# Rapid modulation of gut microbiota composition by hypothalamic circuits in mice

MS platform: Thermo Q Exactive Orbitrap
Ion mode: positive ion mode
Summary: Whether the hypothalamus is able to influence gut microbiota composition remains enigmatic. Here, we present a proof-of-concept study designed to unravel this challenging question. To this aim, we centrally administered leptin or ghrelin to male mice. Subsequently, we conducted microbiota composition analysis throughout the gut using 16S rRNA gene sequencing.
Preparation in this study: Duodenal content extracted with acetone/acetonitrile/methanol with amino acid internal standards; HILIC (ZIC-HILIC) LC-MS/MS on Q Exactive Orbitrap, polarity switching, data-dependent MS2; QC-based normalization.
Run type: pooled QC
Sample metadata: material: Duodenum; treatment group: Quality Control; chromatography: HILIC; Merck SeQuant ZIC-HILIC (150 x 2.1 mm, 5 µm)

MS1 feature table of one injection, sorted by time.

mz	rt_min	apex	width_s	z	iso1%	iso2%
365.2180	14.97	1.0e5	23	-	-	-
634.3222	14.97	6.3e4	23	-	-	-
487.0877	14.97	5.1e4	19	-	-	-
72.0445	14.97	2.6e4	74	-	-	-
114.0329	15.03	9.0e4	26	-	-	-
126.1277	15.03	4.2e4	52	-	-	-
95.0573	15.03	3.7e4	29	-	-	-
144.9822	15.08	1.4e6	219	-	-	-
150.0583	15.08	1.2e6	58	-	-	-
262.0504	15.08	8.0e5	13	-	-	-
133.0277	15.08	4.6e5	13	-	-	-
248.0214	15.08	4.2e5	13	-	-	-
252.9768	15.08	3.0e5	16	-	-	-
175.1074	15.08	1.0e5	16	-	-	-
299.0668	15.08	8.6e4	13	-	-	-
171.0764	15.08	8.0e4	148	-	-	-
292.2266	15.08	3.6e4	20	-	-	-
134.1176	15.08	3.3e4	45	-	-	-
211.1077	15.08	3.2e4	84	-	-	-
134.1061	15.08	2.8e4	42	-	-	-
136.0618	15.14	1.3e6	77	1	6	-
62.0603	15.14	9.4e5	96	-	-	-
384.7716	15.14	3.7e5	16	2	42	-
304.0224	15.14	3.0e5	26	-	-	-
111.0442	15.14	2.6e5	16	-	-	-
177.1022	15.14	2.3e5	65	-	-	-
169.0607	15.14	2.2e5	58	-	-	-
160.0968	15.14	2.1e5	68	-	-	-
137.9832	15.14	2.1e5	23	-	-	-
157.0608	15.14	2.1e5	42	-	-	-
257.9322	15.14	1.3e5	23	-	-	-
423.9714	15.14	6.5e4	19	3	40	-
389.2348	15.14	6.1e4	26	-	-	-
139.0947	15.14	5.9e4	145	-	-	-
194.0481	15.14	5.9e4	13	-	-	-
147.1152	15.14	5.3e4	45	-	-	-
275.9733	15.14	4.7e4	23	-	-	-
216.1956	15.14	4.3e4	39	-	-	-
170.0811	15.14	4.1e4	113	-	-	-
156.0655	15.14	4.0e4	42	-	-	-
186.1237	15.14	3.9e4	71	-	-	-
113.1073	15.14	3.8e4	23	-	-	-
149.0710	15.14	3.8e4	180	-	-	-
172.0968	15.14	3.4e4	145	-	-	-
222.1122	15.14	3.2e4	42	-	-	-
109.0761	15.14	3.2e4	29	-	-	-
219.1339	15.14	3.2e4	19	-	-	-
81.0337	15.14	3.0e4	39	-	-	-
294.2269	15.14	2.9e4	36	-	-	-
308.0906	15.14	2.8e4	48	-	-	-
85.0761	15.14	2.6e4	42	-	-	-
150.1125	15.14	2.5e4	26	-	-	-
355.3398	15.14	2.4e4	36	-	-	-
123.0553	15.19	8.6e5	39	-	-	-
294.1809	15.19	2.7e5	16	-	-	-
197.1033	15.19	2.1e5	16	-	-	-
183.9651	15.19	1.5e5	32	-	-	-
206.1145	15.19	1.2e5	13	-	-	-
262.8876	15.19	8.0e4	23	-	-	-
234.9469	15.19	7.2e4	29	-	-	-
252.1440	15.19	3.8e4	13	-	-	-
204.1230	15.19	3.3e4	45	-	-	-
176.1029	15.19	2.8e4	26	-	-	-
140.1069	15.19	2.4e4	29	-	-	-
132.0768	15.24	1.1e6	42	-	-	-
141.1135	15.24	7.5e5	244	-	-	-
142.9386	15.24	2.9e5	32	-	-	-
361.1978	15.24	1.4e5	13	-	-	-
227.1137	15.24	1.4e5	19	-	-	-
158.9124	15.24	6.6e4	26	-	-	-
357.2494	15.24	5.9e4	19	-	-	-
154.9902	15.24	5.8e4	68	-	-	-
271.0743	15.24	3.7e4	39	-	-	-
222.0291	15.24	3.4e4	32	-	-	-
150.0914	15.24	3.4e4	206	-	-	-
183.0765	15.24	2.3e4	16	-	-	-
288.2027	15.30	7.3e5	35	1	12	-
114.0342	15.30	9.7e4	68	-	-	-
326.0044	15.30	8.6e4	42	-	-	-
164.9206	15.30	8.0e4	51	-	-	-
380.3266	15.30	3.5e4	74	-	-	-
244.0235	15.30	3.0e4	32	-	-	-
636.5538	15.30	3.0e4	29	-	-	-
147.9837	15.30	2.9e4	61	-	-	-
160.1080	15.30	2.5e4	26	-	-	-
208.1332	15.30	2.4e4	13	-	-	-
319.1399	15.35	7.9e5	13	1	16	-
227.1250	15.35	4.5e5	80	-	-	-
240.1705	15.35	3.7e5	13	-	-	-
326.1820	15.35	1.9e5	13	-	-	-
188.1393	15.35	1.4e5	16	-	-	-
359.2396	15.35	8.1e4	16	-	-	-
291.0326	15.35	4.9e4	48	-	-	-
227.9160	15.35	4.8e4	45	-	-	-
332.2369	15.35	2.8e4	16	-	-	-
376.3414	15.35	2.8e4	61	-	-	-
190.1438	15.35	2.5e4	29	-	-	-
184.1080	15.41	5.0e4	32	-	-	-
375.2351	15.46	5.1e4	19	-	-	-
260.1967	15.51	1.2e6	16	1	11	-
317.2182	15.51	2.5e5	16	-	-	-
361.2444	15.51	1.5e5	19	-	-	-
347.2287	15.51	1.4e5	10	-	-	-
416.2612	15.51	7.9e4	19	-	-	-
159.1129	15.51	7.2e4	19	-	-	-
190.0975	15.62	1.1e5	19	-	-	-
478.7438	15.62	6.4e4	13	-	-	-
168.0254	15.67	7.0e4	38	-	-	-
110.0083	15.67	5.1e4	55	-	-	-
201.9909	15.67	2.8e4	38	-	-	-
299.1826	15.67	2.6e4	38	-	-	-
144.9822	15.72	1.3e6	55	-	-	-
151.0353	15.72	1.0e6	45	1	4	14
123.0553	15.72	6.4e5	16	-	-	-
165.0510	15.72	3.2e5	51	1	9	12
192.0618	15.72	1.4e5	48	-	-	-
384.7715	15.72	1.4e5	13	2	44	-
152.0360	15.72	1.2e5	45	-	-	-
383.2034	15.72	1.2e5	13	-	-	-
123.9408	15.72	7.3e4	38	-	-	-
209.9460	15.72	7.1e4	58	-	-	-
94.0451	15.72	5.5e4	67	-	-	-
80.9480	15.72	4.7e4	45	-	-	-
158.9641	15.72	4.5e4	35	-	-	-
758.5675	15.72	3.9e4	80	-	-	-
175.9542	15.72	3.5e4	32	-	-	-
105.1104	15.72	3.2e4	48	-	-	-
164.0669	15.72	2.4e4	32	-	-	-
255.1450	15.78	5.6e5	13	-	-	-
374.2395	15.78	6.6e4	26	-	-	-
199.1077	15.78	5.7e4	61	-	-	-
210.1125	15.78	5.3e4	48	-	-	-
190.1074	15.78	5.2e4	155	-	-	-
138.0429	15.78	4.1e4	35	-	-	-
294.2273	15.78	3.6e4	19	-	-	-
241.1544	15.78	3.6e4	16	-	-	-
150.1126	15.78	3.6e4	68	-	-	-
172.9563	15.78	3.4e4	32	-	-	-
202.1802	15.78	3.1e4	32	-	-	-
115.1229	15.78	3.1e4	16	-	-	-
245.1859	15.78	3.0e4	26	-	-	-
137.1073	15.78	2.8e4	55	-	-	-
109.0761	15.78	2.8e4	32	-	-	-
140.1069	15.78	2.4e4	26	-	-	-
388.2544	15.83	1.2e5	80	-	-	-
142.9480	15.83	5.4e4	48	-	-	-
464.2536	15.83	4.3e4	13	-	-	-
170.0411	15.83	3.3e4	32	-	-	-
188.1282	15.83	2.7e4	48	-	-	-
347.2287	15.89	1.4e5	16	-	-	-
174.1237	15.89	4.3e4	415	-	-	-
414.2706	15.89	3.8e4	13	-	-	-
83.0516	15.89	3.4e4	67	-	-	-
214.1186	15.89	2.8e4	80	-	-	-
148.0798	15.89	2.4e4	29	-	-	-
122.0844	15.94	1.1e6	29	-	-	-
74.0601	15.94	1.0e6	64	-	-	-
170.0924	15.94	1.0e6	19	1	7	-
271.1524	15.94	2.6e5	16	2	31	-
541.2983	15.94	1.4e5	10	-	-	-
161.1073	15.94	9.4e4	196	-	-	-
132.0967	15.94	5.3e4	26	-	-	-
213.9829	15.94	4.2e4	42	-	-	-
239.1488	15.94	3.9e4	119	-	-	-
192.9444	15.94	3.9e4	35	-	-	-
186.0873	15.94	3.7e4	399	-	-	-
92.0592	15.94	3.4e4	13	-	-	-
173.1285	15.94	3.1e4	26	-	-	-
165.9255	15.94	2.8e4	32	-	-	-
156.1019	15.94	2.7e4	77	-	-	-
219.1338	15.94	2.7e4	29	-	-	-
146.0601	15.94	2.4e4	51	-	-	-
260.1967	15.99	7.8e5	13	-	-	-
123.0553	15.99	7.1e5	35	-	-	-
107.9669	15.99	3.4e5	45	-	-	-
81.0423	15.99	1.3e5	99	-	-	-
418.2656	15.99	9.8e4	22	-	-	-
90.9767	15.99	8.8e4	67	-	-	-
259.0857	16.04	1.0e6	13	-	-	-
345.2237	16.04	7.2e4	42	-	-	-
492.2417	16.04	6.7e4	19	2	55	-
228.1284	16.04	3.8e4	71	-	-	-
217.1047	16.04	3.3e4	77	-	-	-
144.1383	16.04	2.7e4	51	-	-	-
176.1281	16.04	2.5e4	26	-	-	-
156.0737	16.10	4.6e5	16	-	-	-
331.2083	16.10	8.1e4	13	-	-	-
375.2345	16.10	7.5e4	16	-	-	-
224.0516	16.10	6.8e4	13	-	-	-
324.1663	16.10	5.2e4	16	-	-	-
110.0713	16.15	1.3e6	13	-	-	-
164.0847	16.15	1.1e6	13	-	-	-
187.0699	16.15	9.1e5	16	-	-	-
157.0739	16.15	4.1e5	13	-	-	-
164.0909	16.15	3.5e5	13	-	-	-
320.1572	16.15	2.6e5	10	-	-	-
114.0630	16.15	2.4e5	80	-	-	-
93.0448	16.15	1.2e5	32	-	-	-
167.0927	16.15	8.4e4	19	-	-	-
294.2173	16.15	8.1e4	13	-	-	-
256.0014	16.15	7.8e4	19	-	-	-
194.0326	16.15	7.2e4	13	-	-	-
82.0525	16.15	7.0e4	38	-	-	-
326.3051	16.15	2.7e4	39	-	-	-
73.0842	16.15	2.4e4	74	-	-	-
506.4934	16.15	2.4e4	29	-	-	-
200.0406	16.20	2.4e5	19	-	-	-
306.1591	16.20	1.7e5	13	-	-	-
317.2182	16.20	9.6e4	13	-	-	-
409.2444	16.20	7.2e4	16	-	-	-
265.0125	16.20	5.2e4	16	-	-	-
209.0518	16.26	1.6e5	26	-	-	-
274.2123	16.26	1.1e5	13	-	-	-
107.9669	16.37	4.0e5	16	-	-	-
124.0870	16.37	1.9e5	23	-	-	-
161.1285	16.37	1.7e5	13	-	-	-
148.9935	16.37	1.5e5	16	-	-	-
253.1294	16.37	9.5e4	23	-	-	-
106.0395	16.37	2.2e4	29	-	-	-
62.0603	16.42	5.4e5	36	-	-	-
347.2286	16.42	1.5e5	16	-	-	-
511.0964	16.42	4.5e4	16	-	-	-
175.1439	16.48	6.5e5	13	-	-	-
489.1146	16.48	3.3e5	16	1	14	-
207.1091	16.48	3.2e5	19	-	-	-
175.1270	16.48	1.9e5	13	-	-	-
371.2123	16.48	1.6e5	13	-	-	-
83.0398	16.48	1.5e5	39	-	-	-
303.2024	16.48	1.2e5	13	-	-	-
219.0828	16.48	9.1e4	16	-	-	-
184.1443	16.48	5.5e4	13	-	-	-
138.1050	16.48	5.0e4	16	-	-	-
212.1393	16.48	3.5e4	39	-	-	-
134.1175	16.48	3.4e4	450	-	-	-
189.1023	16.48	3.1e4	29	-	-	-
294.2269	16.48	2.4e4	36	-	-	-
115.1230	16.48	2.2e4	29	-	-	-
197.1009	16.53	8.4e5	19	1	5	-
184.1239	16.53	4.7e5	13	-	-	-
349.2304	16.53	4.6e5	13	-	-	-
176.1164	16.53	4.5e5	13	-	-	-
359.2385	16.53	3.0e5	13	-	-	-
130.0975	16.53	1.7e5	16	-	-	-
184.1300	16.53	1.5e5	13	-	-	-
158.0925	16.53	1.1e5	16	-	-	-
275.0434	16.53	6.8e4	13	-	-	-
213.0747	16.53	6.5e4	13	-	-	-
358.1845	16.53	6.1e4	13	-	-	-
375.2348	16.58	1.4e5	13	-	-	-
81.0481	16.58	8.6e4	16	-	-	-
260.0964	16.58	8.5e4	16	-	-	-
361.1979	16.58	7.6e4	13	-	-	-
278.1532	16.58	6.6e4	16	-	-	-
223.0829	16.58	3.7e4	16	-	-	-
295.0682	16.58	3.5e4	13	-	-	-
227.1388	16.58	3.0e4	29	-	-	-
216.1958	16.58	2.9e4	19	-	-	-
292.0863	16.58	2.8e4	16	-	-	-
229.0911	16.58	2.6e4	13	-	-	-
140.1070	16.58	2.5e4	29	-	-	-
115.0502	16.58	2.5e4	29	-	-	-
170.0924	16.64	7.1e5	16	-	-	-
74.0601	16.64	6.3e5	26	-	-	-
274.1871	16.64	4.9e5	19	1	9	-
241.1294	16.64	8.6e4	13	-	-	-
181.1335	16.64	7.6e4	45	-	-	-
109.0761	16.64	2.7e4	48	-	-	-
235.1188	16.64	2.5e4	19	-	-	-
157.1085	16.64	2.5e4	23	-	-	-
257.1242	16.69	5.7e5	13	-	-	-
246.1810	16.69	2.7e5	13	-	-	-
338.1819	16.69	1.4e5	13	-	-	-
260.1716	16.69	1.3e5	23	-	-	-
206.0552	16.69	1.1e5	164	-	-	-
134.0447	16.69	4.3e4	116	-	-	-
183.9652	16.69	4.1e4	36	-	-	-
241.0017	16.69	3.5e4	36	-	-	-
307.2822	16.69	2.7e4	103	-	-	-
348.2893	16.69	2.6e4	36	-	-	-
168.0655	16.69	2.4e4	71	-	-	-
317.2181	16.74	1.0e5	13	-	-	-
114.0997	16.74	6.1e4	36	-	-	-
376.3411	16.74	3.0e4	26	-	-	-
164.9205	16.74	2.9e4	13	-	-	-
76.0394	16.80	9.0e5	55	-	-	-
217.1546	16.80	3.9e4	16	-	-	-
152.0541	16.80	3.6e4	16	-	-	-
157.0608	16.80	2.3e4	42	-	-	-
74.0601	16.85	7.4e5	22	-	-	-
570.3246	16.85	2.6e5	19	1	31	-
83.0406	16.85	1.4e5	19	-	-	-
186.1238	16.85	3.2e4	39	-	-	-
136.0482	16.90	4.9e5	112	1	6	6
214.6470	16.90	3.9e5	16	2	22	-
83.0629	16.90	3.0e5	64	-	-	-
169.0946	16.90	2.8e5	16	-	-	-
146.1652	16.90	2.6e5	16	-	-	-
191.0767	16.90	1.9e5	13	-	-	-
343.2087	16.90	1.7e5	16	-	-	-
242.6418	16.90	1.2e5	13	-	-	-
315.2007	16.90	1.0e5	13	-	-	-
247.0374	16.90	9.8e4	13	-	-	-
147.1177	16.90	9.6e4	10	-	-	-
199.0909	16.90	7.6e4	16	-	-	-
152.0221	16.90	6.9e4	19	-	-	-
312.1777	16.90	6.2e4	61	-	-	-
83.0663	16.90	5.3e4	42	-	-	-
269.0190	16.90	4.1e4	13	-	-	-
286.0094	16.90	3.3e4	13	-	-	-
237.0085	16.90	3.3e4	16	-	-	-
357.2493	16.96	8.8e5	16	1	15	-
154.1237	16.96	4.0e5	13	-	-	-
232.1654	16.96	2.5e5	10	-	-	-
272.1715	16.96	2.5e5	13	-	-	-
129.1022	16.96	2.2e5	80	-	-	-
177.1088	16.96	1.4e5	13	-	-	-
148.1098	16.96	1.2e5	13	-	-	-
154.1299	16.96	1.1e5	13	-	-	-
216.2070	16.96	9.5e4	13	-	-	-
264.0274	16.96	4.6e4	13	-	-	-
209.1033	16.96	3.2e4	22	-	-	-
276.0541	16.96	2.4e4	13	-	-	-
185.6302	17.06	1.3e5	16	-	-	-
144.9822	17.12	1.0e6	45	-	-	-
246.1810	17.12	4.2e5	19	1	13	-
369.2495	17.12	2.2e5	16	1	13	-
173.1285	17.12	7.3e4	64	-	-	-
249.0957	17.12	6.0e4	32	-	-	-
205.1547	17.17	1.1e5	16	-	-	-
123.5943	17.17	1.0e5	13	-	-	-
241.1294	17.17	7.2e4	19	-	-	-
121.0841	17.17	6.4e4	52	-	-	-
132.1070	17.17	5.8e4	26	-	-	-
290.1820	17.17	4.8e4	26	-	-	-
348.2894	17.17	2.4e4	26	-	-	-
294.2271	17.17	2.4e4	19	-	-	-
257.1242	17.22	2.4e5	16	-	-	-
329.1930	17.22	6.0e4	13	-	-	-
202.1801	17.22	2.7e4	45	-	-	-
74.0601	17.28	7.9e5	16	-	-	-
132.0968	17.28	3.6e4	48	-	-	-
155.9739	17.28	2.3e4	19	-	-	-
128.0706	17.33	4.5e5	55	1	5	-
118.0662	17.33	3.6e5	29	-	-	-
146.0812	17.33	3.4e5	29	-	-	-
260.1967	17.33	1.4e5	16	-	-	-
135.0878	17.33	1.2e5	52	-	-	-
160.0757	17.33	1.1e5	26	-	-	-
161.1073	17.33	6.8e4	122	-	-	-
129.1047	17.33	5.9e4	35	-	-	-
164.0918	17.33	5.4e4	26	-	-	-
177.0611	17.33	4.6e4	16	-	-	-
114.0741	17.33	3.8e4	71	-	-	-
212.1029	17.33	3.7e4	164	-	-	-
175.1441	17.33	2.4e4	29	-	-	-
136.0618	17.39	1.1e6	495	-	-	-
104.0706	17.39	1.1e6	19	-	-	-
111.0554	17.39	6.1e5	42	1	7	-
227.1250	17.39	3.7e5	90	1	9	-
114.0711	17.39	2.3e5	13	-	-	-
114.0629	17.39	1.9e5	23	-	-	-
120.0948	17.39	1.8e5	119	-	-	-
177.1022	17.39	1.7e5	26	-	-	-
338.1817	17.39	1.5e5	13	-	-	-
83.0811	17.39	1.5e5	23	-	-	-
317.1929	17.39	1.5e5	13	-	-	-
83.0405	17.39	1.3e5	26	-	-	-
114.0343	17.39	7.7e4	26	-	-	-
75.0571	17.39	4.4e4	51	-	-	-
345.2130	17.39	4.4e4	19	-	-	-
291.0325	17.39	3.4e4	64	-	-	-
113.1074	17.39	3.4e4	32	-	-	-
239.1488	17.39	3.4e4	122	-	-	-
186.0761	17.39	3.3e4	177	-	-	-
168.1131	17.39	2.8e4	71	-	-	-
200.1394	17.39	2.7e4	42	-	-	-
144.1383	17.39	2.7e4	32	-	-	-
145.0972	17.39	2.6e4	55	-	-	-
141.9833	17.39	2.6e4	58	-	-	-
132.1131	17.39	2.6e4	23	-	-	-
242.1861	17.39	2.5e4	32	-	-	-
149.0710	17.39	2.5e4	84	-	-	-
112.0394	17.39	2.5e4	29	-	-	-
144.9822	17.44	1.3e6	19	-	-	-
85.0761	17.44	3.0e4	106	-	-	-
136.0427	17.44	2.4e4	26	-	-	-
137.0513	17.44	2.3e4	39	-	-	-
428.7840	17.49	6.8e4	13	-	-	-
154.0722	17.49	5.7e4	126	-	-	-
244.1290	17.49	2.6e4	13	-	-	-
77.0364	17.49	2.6e4	93	-	-	-
258.1094	17.49	2.4e4	26	-	-	-
214.1187	17.49	2.4e4	45	-	-	-
195.1129	17.49	2.2e4	23	-	-	-
284.1350	17.60	1.7e5	13	-	-	-
123.0553	17.65	6.8e5	68	-	-	-
288.2279	17.65	2.1e5	16	-	-	-
243.1086	17.65	1.6e5	23	-	-	-
144.6178	17.65	7.2e4	13	-	-	-
218.1498	17.65	6.1e4	13	-	-	-
